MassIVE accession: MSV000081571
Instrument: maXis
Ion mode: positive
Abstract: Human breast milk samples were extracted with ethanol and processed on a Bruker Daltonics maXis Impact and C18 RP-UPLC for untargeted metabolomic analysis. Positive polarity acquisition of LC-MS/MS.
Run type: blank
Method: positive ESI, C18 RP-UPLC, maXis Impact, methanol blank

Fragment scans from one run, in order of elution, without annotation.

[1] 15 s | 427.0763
	[98.9774]=67
	[158.9947]=64
	[170.9947]=134
	[185.0125]=123
	[189.0090]=126
	[201.0058]=190
	[203.0200]=70
	[213.0084]=99
	[219.0193]=147
	[231.0145]=67
	[237.0271]=224
	[261.0289]=677
	[279.0388]=1000
	[280.0437]=80

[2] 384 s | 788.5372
	[104.1281]=64
	[107.0873]=57
	[109.1026]=69
	[125.0001]=54
	[143.0122]=57
	[184.0740]=1000
	[350.2624]=59
	[472.9634]=59
	[534.9548]=63
	[603.5331]=363
	[604.5326]=114
	[605.5350]=59
	[605.5715]=76
	[606.5462]=55

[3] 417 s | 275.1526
	[106.0856]=52
	[165.0082]=50
	[198.0980]=41
	[221.1130]=55
	[239.1354]=185
	[243.0016]=41
	[257.1403]=183
	[275.1518]=1000

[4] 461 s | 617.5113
	[121.0639]=668
	[165.0854]=354
	[178.0437]=412
	[247.2081]=323
	[312.9938]=277
	[339.2921]=432
	[371.1636]=375
	[393.9631]=360
	[475.9812]=300
	[476.0119]=331
	[477.9893]=631
	[540.0063]=1000
	[558.0121]=550
	[617.5200]=694

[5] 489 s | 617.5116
	[118.9989]=106
	[125.9923]=140
	[309.1317]=127
	[313.2736]=133
	[339.2843]=106
	[393.9736]=315
	[408.0887]=110
	[413.9838]=112
	[420.8313]=116
	[455.9975]=143
	[469.7637]=106
	[540.0077]=358
	[558.0117]=106
	[617.5148]=1000

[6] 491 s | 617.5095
	[174.0732]=118
	[198.0451]=122
	[216.1449]=109
	[311.9772]=130
	[337.0998]=134
	[339.2877]=125
	[351.1645]=131
	[393.9658]=144
	[423.1519]=105
	[426.9044]=123
	[458.0008]=178
	[475.9952]=162
	[540.0021]=253
	[617.5140]=1000

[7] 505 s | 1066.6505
	[140.9758]=82
	[220.0395]=177
	[250.0516]=102
	[268.0591]=83
	[313.2705]=79
	[466.1204]=99
	[601.5217]=1000
	[602.5176]=669
	[602.5897]=82
	[603.5320]=119
	[820.5374]=221
	[868.5684]=107
	[1030.6357]=118
	[1066.6473]=81

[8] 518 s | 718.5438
	[95.0861]=113
	[184.0740]=315
	[185.0865]=68
	[186.9891]=49
	[282.2764]=60
	[313.2767]=66
	[363.1069]=53
	[503.3332]=49
	[506.3654]=62
	[575.5088]=49
	[577.5215]=1000
	[578.5245]=448
	[579.5273]=113
	[716.5790]=74

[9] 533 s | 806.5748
	[125.0005]=48
	[146.9844]=170
	[147.1165]=35
	[184.0742]=1000
	[185.0724]=89
	[283.9996]=50
	[601.5402]=72
	[602.5356]=49
	[623.5049]=127
	[624.5064]=58
	[747.4907]=43
	[749.5034]=60
	[750.6086]=59
	[806.5693]=206

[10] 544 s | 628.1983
	[167.0559]=191
	[223.0637]=768
	[224.0644]=198
	[281.0530]=112
	[285.0127]=297
	[299.0641]=449
	[300.0647]=106
	[301.0665]=126
	[341.0222]=171
	[355.0691]=1000
	[356.0753]=352
	[357.0680]=240
	[359.0316]=213
	[371.1049]=118

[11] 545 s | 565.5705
	[168.0439]=50
	[267.9669]=47
	[281.2921]=123
	[282.2822]=707
	[283.2816]=117
	[283.9675]=48
	[299.3077]=119
	[309.1899]=53
	[309.3227]=143
	[310.3110]=1000
	[310.3735]=56
	[311.3139]=192
	[327.3334]=194
	[362.0076]=59

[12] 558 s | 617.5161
	[105.9839]=242
	[264.2707]=323
	[310.9507]=246
	[312.0138]=309
	[340.3033]=236
	[413.9771]=372
	[419.4012]=236
	[455.9942]=234
	[467.3762]=246
	[475.9943]=346
	[477.9833]=424
	[540.0021]=1000
	[558.0161]=491
	[617.5071]=771

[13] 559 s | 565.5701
	[125.0959]=25
	[281.2933]=183
	[282.2815]=893
	[283.2843]=183
	[283.9872]=27
	[284.2833]=39
	[299.3093]=165
	[309.3278]=184
	[310.3130]=1000
	[311.3170]=164
	[327.3361]=194
	[328.3389]=33
	[522.0565]=28
	[565.5676]=47

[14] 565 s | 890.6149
	[121.1013]=46
	[175.1568]=52
	[184.0718]=51
	[234.0568]=257
	[247.2461]=70
	[404.3512]=57
	[603.5390]=1000
	[604.5414]=418
	[605.5394]=55
	[703.5056]=59
	[735.8566]=48
	[836.5808]=160
	[838.6161]=50
	[887.5455]=64

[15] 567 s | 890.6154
	[121.1028]=45
	[137.1321]=45
	[172.0985]=112
	[184.0762]=44
	[234.0522]=265
	[235.0501]=47
	[263.2383]=56
	[475.2003]=54
	[601.5214]=46
	[603.5381]=1000
	[604.5421]=335
	[605.5488]=122
	[606.5487]=108
	[836.5835]=107

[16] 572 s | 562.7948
	[282.2794]=1000
	[283.2870]=52
	[293.9742]=58
	[299.3018]=138
	[300.3048]=62
	[309.3257]=256
	[310.3116]=844
	[311.3101]=78
	[327.3406]=170
	[339.2917]=53
	[341.3091]=68
	[473.2559]=53
	[515.3303]=54
	[560.5258]=48

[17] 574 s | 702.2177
	[167.0573]=147
	[184.0739]=1000
	[223.0660]=280
	[225.0456]=189
	[281.0533]=131
	[285.0128]=189
	[299.0630]=340
	[337.2741]=193
	[339.2871]=236
	[355.0696]=669
	[356.0698]=159
	[359.0279]=280
	[360.0279]=171
	[371.1057]=170

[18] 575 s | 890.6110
	[121.1035]=31
	[167.1426]=40
	[172.0911]=29
	[234.0527]=408
	[235.0651]=39
	[252.0589]=34
	[263.2512]=62
	[602.5209]=31
	[603.5396]=1000
	[604.5421]=404
	[605.5610]=99
	[836.5633]=49
	[836.6278]=33
	[837.5891]=44

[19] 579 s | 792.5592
	[81.0688]=61
	[105.0684]=69
	[184.0750]=855
	[185.0785]=115
	[267.2649]=151
	[339.2867]=93
	[539.3001]=63
	[603.5451]=71
	[604.5385]=319
	[605.5457]=193
	[607.5597]=72
	[651.5358]=1000
	[652.5421]=469
	[653.5573]=385

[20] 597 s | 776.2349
	[167.0589]=135
	[223.0627]=309
	[225.0407]=140
	[285.0132]=217
	[286.0136]=132
	[299.0607]=493
	[355.0704]=1000
	[356.0748]=321
	[357.0719]=278
	[359.0282]=290
	[360.0286]=126
	[371.1012]=438
	[372.1034]=123
	[429.0893]=179

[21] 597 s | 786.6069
	[95.0848]=29
	[97.1028]=26
	[117.0894]=19
	[143.9766]=21
	[184.0752]=1000
	[185.0790]=113
	[258.1643]=29
	[359.2031]=22
	[360.2180]=23
	[419.2443]=26
	[475.2889]=50
	[603.5386]=52
	[739.5297]=19
	[786.5961]=127

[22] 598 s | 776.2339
	[223.0620]=322
	[281.0510]=165
	[285.0091]=224
	[297.0815]=149
	[299.0643]=653
	[300.0649]=166
	[341.0184]=124
	[355.0720]=1000
	[356.0736]=388
	[357.0663]=150
	[359.0256]=476
	[360.0336]=193
	[371.1005]=340
	[373.0881]=161

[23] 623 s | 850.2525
	[167.0551]=137
	[223.0645]=179
	[225.0483]=223
	[239.0991]=124
	[266.9976]=123
	[281.0522]=119
	[299.0687]=286
	[300.0624]=252
	[355.0710]=1000
	[356.0684]=392
	[359.0330]=414
	[371.1028]=148
	[373.0942]=145
	[429.0924]=278

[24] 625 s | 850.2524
	[223.0639]=135
	[224.0679]=119
	[225.0439]=150
	[281.0494]=182
	[285.0105]=196
	[299.0612]=465
	[341.0162]=305
	[355.0690]=1000
	[356.0680]=391
	[359.0274]=168
	[371.1094]=329
	[373.0861]=126
	[429.0960]=277
	[445.1136]=126
